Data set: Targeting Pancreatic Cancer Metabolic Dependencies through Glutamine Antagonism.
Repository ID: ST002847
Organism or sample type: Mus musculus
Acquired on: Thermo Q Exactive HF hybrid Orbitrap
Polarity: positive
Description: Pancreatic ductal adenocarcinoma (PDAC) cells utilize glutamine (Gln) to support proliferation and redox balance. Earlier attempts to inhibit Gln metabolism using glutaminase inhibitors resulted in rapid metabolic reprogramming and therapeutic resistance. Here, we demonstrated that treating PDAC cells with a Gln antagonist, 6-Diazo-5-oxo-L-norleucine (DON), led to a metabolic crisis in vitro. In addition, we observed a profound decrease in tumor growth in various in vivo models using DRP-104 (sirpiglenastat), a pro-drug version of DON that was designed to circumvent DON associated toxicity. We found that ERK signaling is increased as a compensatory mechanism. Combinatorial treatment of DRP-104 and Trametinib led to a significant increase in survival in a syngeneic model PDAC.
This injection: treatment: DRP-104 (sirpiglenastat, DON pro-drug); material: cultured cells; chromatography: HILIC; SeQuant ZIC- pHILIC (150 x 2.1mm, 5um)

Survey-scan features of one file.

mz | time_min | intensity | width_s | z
659.137 | 11.46 | 7.6e4 | 8 | -
191.040 | 11.46 | 6.6e4 | 11 | -
185.032 | 11.46 | 6.1e4 | 10 | -
374.036 | 11.46 | 5.7e4 | 12 | -
229.118 | 11.46 | 4.6e4 | 14 | -
146.534 | 11.46 | 4.1e4 | 11 | -
147.622 | 11.46 | 3.7e4 | 12 | -
129.599 | 11.46 | 3.6e4 | 12 | -
130.023 | 11.49 | 2.9e5 | 7 | -
212.150 | 11.49 | 1.5e5 | 11 | -
637.154 | 11.49 | 1.2e5 | 12 | 1
78.029 | 11.49 | 1.2e5 | 6 | -
80.050 | 11.49 | 9.8e4 | 19 | -
147.012 | 11.49 | 8.4e4 | 12 | -
129.997 | 11.49 | 8.0e4 | 7 | -
112.039 | 11.49 | 6.9e4 | 17 | -
151.061 | 11.49 | 4.0e4 | 24 | -
703.572 | 11.49 | 3.9e4 | 23 | -
130.031 | 11.49 | 3.8e4 | 6 | -
131.047 | 11.51 | 1.7e5 | 14 | -
121.943 | 11.51 | 1.6e5 | 14 | -
78.018 | 11.51 | 1.5e5 | 10 | -
78.040 | 11.51 | 1.4e5 | 8 | -
361.182 | 11.51 | 7.3e4 | 15 | -
386.067 | 11.51 | 6.0e4 | 16 | -
213.016 | 11.51 | 4.1e4 | 10 | -
147.499 | 11.51 | 4.0e4 | 15 | -
130.401 | 11.51 | 4.0e4 | 15 | -
358.163 | 11.53 | 1.7e5 | 14 | -
615.173 | 11.53 | 1.5e5 | 12 | -
162.022 | 11.53 | 1.2e5 | 16 | -
146.690 | 11.53 | 6.5e4 | 16 | -
245.059 | 11.53 | 6.4e4 | 11 | -
129.728 | 11.53 | 6.3e4 | 16 | -
142.032 | 11.53 | 5.6e4 | 20 | -
130.373 | 11.53 | 5.3e4 | 17 | -
147.464 | 11.53 | 5.2e4 | 17 | -
129.700 | 11.53 | 5.1e4 | 12 | -
84.031 | 11.53 | 4.9e4 | 10 | -
290.080 | 11.53 | 4.6e4 | 12 | -
121.932 | 11.53 | 4.4e4 | 23 | -
116.017 | 11.53 | 4.3e4 | 7 | -
268.103 | 11.53 | 4.2e4 | 23 | -
121.919 | 11.56 | 2.0e5 | 6 | -
121.941 | 11.56 | 1.6e5 | 8 | -
78.016 | 11.56 | 1.4e5 | 8 | -
211.985 | 11.56 | 9.9e4 | 5 | -
76.022 | 11.56 | 8.6e4 | 16 | -
99.056 | 11.56 | 5.1e4 | 38 | -
146.655 | 11.56 | 5.1e4 | 12 | -
815.696 | 11.56 | 4.5e4 | 40 | -
309.089 | 11.58 | 2.6e5 | 14 | -
233.059 | 11.58 | 2.4e5 | 14 | -
477.067 | 11.58 | 8.8e4 | 13 | -
147.141 | 11.58 | 8.2e4 | 11 | -
130.104 | 11.58 | 8.2e4 | 14 | -
291.064 | 11.58 | 7.4e4 | 14 | -
78.006 | 11.58 | 6.4e4 | 11 | -
213.123 | 11.58 | 6.2e4 | 30 | -
147.056 | 11.58 | 4.3e4 | 11 | -
160.181 | 11.58 | 4.2e4 | 38 | -
147.044 | 11.60 | 2.5e5 | 12 | -
117.066 | 11.60 | 1.3e5 | 15 | -
100.022 | 11.60 | 8.2e4 | 16 | -
134.045 | 11.60 | 6.5e4 | 14 | -
225.053 | 11.60 | 5.2e4 | 19 | -
137.046 | 11.60 | 4.8e4 | 12 | -
580.101 | 11.60 | 4.5e4 | 12 | -
130.966 | 11.60 | 4.3e4 | 30 | -
391.182 | 11.60 | 4.0e4 | 5 | -
276.155 | 11.60 | 4.0e4 | 13 | -
124.087 | 11.60 | 3.8e4 | 20 | -
108.012 | 11.62 | 7.6e4 | 12 | -
228.196 | 11.62 | 6.6e4 | 43 | -
190.071 | 11.62 | 4.5e4 | 13 | -
433.104 | 11.62 | 3.7e4 | 9 | -
244.165 | 11.62 | 3.7e4 | 19 | -
126.047 | 11.62 | 3.7e4 | 10 | -
167.049 | 11.65 | 5.8e4 | 11 | -
233.076 | 11.65 | 5.8e4 | 13 | -
127.021 | 11.65 | 3.7e4 | 6 | -
158.154 | 11.67 | 1.5e5 | 44 | -
251.036 | 11.67 | 7.2e4 | 9 | -
683.133 | 11.67 | 5.2e4 | 6 | -
400.243 | 11.67 | 5.2e4 | 54 | -
158.154 | 11.69 | 1.5e5 | 16 | -
88.076 | 11.69 | 1.1e5 | 13 | -
398.032 | 11.69 | 8.0e4 | 10 | -
484.105 | 11.69 | 5.0e4 | 10 | -
773.075 | 11.69 | 5.0e4 | 7 | -
420.014 | 11.69 | 4.7e4 | 9 | -
245.076 | 11.69 | 4.4e4 | 8 | -
523.046 | 11.71 | 5.6e4 | 8 | -
121.966 | 11.71 | 5.0e4 | 18 | -
301.142 | 11.71 | 4.0e4 | 12 | -
125.996 | 11.71 | 3.7e4 | 11 | -
169.986 | 11.73 | 2.1e5 | 14 | -
78.039 | 11.75 | 1.3e5 | 7 | -
78.017 | 11.75 | 1.2e5 | 7 | -
72.045 | 11.75 | 9.8e4 | 12 | -
